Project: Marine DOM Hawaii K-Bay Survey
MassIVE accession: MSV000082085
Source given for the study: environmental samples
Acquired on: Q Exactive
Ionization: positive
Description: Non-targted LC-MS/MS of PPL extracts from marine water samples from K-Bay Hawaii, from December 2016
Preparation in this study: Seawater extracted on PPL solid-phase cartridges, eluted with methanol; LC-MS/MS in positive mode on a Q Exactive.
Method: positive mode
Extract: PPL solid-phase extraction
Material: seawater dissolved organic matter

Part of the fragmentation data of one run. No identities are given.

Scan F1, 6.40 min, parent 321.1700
strong (>30%): 321.167
medium (5-30%): 303.158
weak (<5%): 81.070 95.086 101.060 105.070 107.086 109.065 111.044 113.060 119.086 133.101 145.101 157.101 159.117 161.096 171.102 171.117 173.081 173.096 187.112 229.159 257.153 261.147 275.128 275.164 303.122 304.156

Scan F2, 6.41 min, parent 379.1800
strong (>30%): 93.070 119.086 123.081 133.101 171.117 173.096 213.128 241.123 255.139 259.135 269.153 273.149 283.107 297.148 299.164 315.159 317.138 317.175 319.154 327.160 343.155 344.155 345.133 345.171 361.165 362.163 363.141 363.183

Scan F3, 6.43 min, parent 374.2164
strong (>30%): 81.070 95.086 107.086 111.044 119.086 121.101 123.081 149.060 149.096 153.055 167.071 181.086 225.127 243.139 247.096 255.113 261.149 273.124 279.123 279.159 283.107 287.140 289.143 303.160 311.190 321.172 347.160 357.176

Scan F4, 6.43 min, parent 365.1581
strong (>30%): 365.157
medium (5-30%): 303.158 331.154 343.113 347.149 347.184 349.164
weak (<5%): 107.085 119.086 133.101 135.080 157.102 159.080 171.117 203.107 255.138 257.155 273.148 283.168 285.148 287.127 301.143 301.179 313.142 319.154 329.137 333.132 348.185

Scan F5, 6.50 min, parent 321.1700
strong (>30%): 321.168
medium (5-30%): 101.060 157.050 173.081 303.159
weak (<5%): 81.070 83.049 97.065 105.070 109.065 113.060 115.039 115.076 123.080 133.101 135.081 141.055 145.101 159.117 173.096 175.111 203.091 215.143 243.138 257.153 275.164 285.148 304.159

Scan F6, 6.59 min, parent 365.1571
strong (>30%): 365.156
medium (5-30%): 331.153 343.112 349.164
weak (<5%): 93.070 107.085 109.065 119.086 121.101 123.080 145.101 161.096 183.117 185.132 213.127 241.123 255.138 257.153 259.134 285.148 301.143 301.179 303.158 305.137 319.153 347.149 347.183 348.183

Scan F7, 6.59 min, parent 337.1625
strong (>30%): 337.162
medium (5-30%): 273.148 275.164 303.159 315.115 319.154 321.169
weak (<5%): 93.070 95.086 107.085 109.065 119.086 135.080 145.102 153.054 157.101 159.117 163.075 171.117 173.096 203.106 213.128 231.138 245.154 291.159 297.101 301.143 321.133

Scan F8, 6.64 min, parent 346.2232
strong (>30%): 81.070 83.049 93.070 95.086 97.065 99.044 107.086 111.044 119.086 123.080 125.060 127.076 139.076 141.091 153.091 157.101 159.117 167.071 191.107 247.169 251.128 255.139 283.168 301.143 301.180 311.162 329.138 329.175

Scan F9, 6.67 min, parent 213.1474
strong (>30%): 195.138 213.146
medium (5-30%): 81.070 93.070 95.086 107.086 109.101 113.060 119.086 121.101 133.101 135.081 135.117 137.096 149.133 153.091 159.117 177.128 178.131 181.086 196.142
weak (<5%): 79.054 85.065 123.080 136.120 139.075 150.136 153.127

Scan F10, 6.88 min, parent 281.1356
strong (>30%): 281.135
weak (<5%): 81.070 93.070 95.049 95.086 99.044 101.060 107.086 109.065 119.086 123.080 133.102 135.080 139.036 145.101 151.075 165.091 167.070 189.129 195.138 217.122 221.116 245.154 259.085 263.126 263.164 264.170 264.197

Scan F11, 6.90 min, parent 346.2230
strong (>30%): 81.070 85.065 93.070 95.049 95.086 97.065 101.060 107.086 109.101 111.044 119.086 121.101 123.080 129.055 131.085 133.101 139.075 141.091 143.070 229.158 247.169 275.164 283.168 293.174 301.148 301.176 329.139 329.175

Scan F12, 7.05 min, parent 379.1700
strong (>30%): 379.172
medium (5-30%): 95.085 299.163 317.174 345.169 361.164 363.182
weak (<5%): 105.070 107.085 119.085 121.101 123.080 133.101 143.085 145.101 151.075 157.101 159.117 177.091 241.122 243.138 285.147 301.141 303.158 315.157 317.137 333.169 362.166
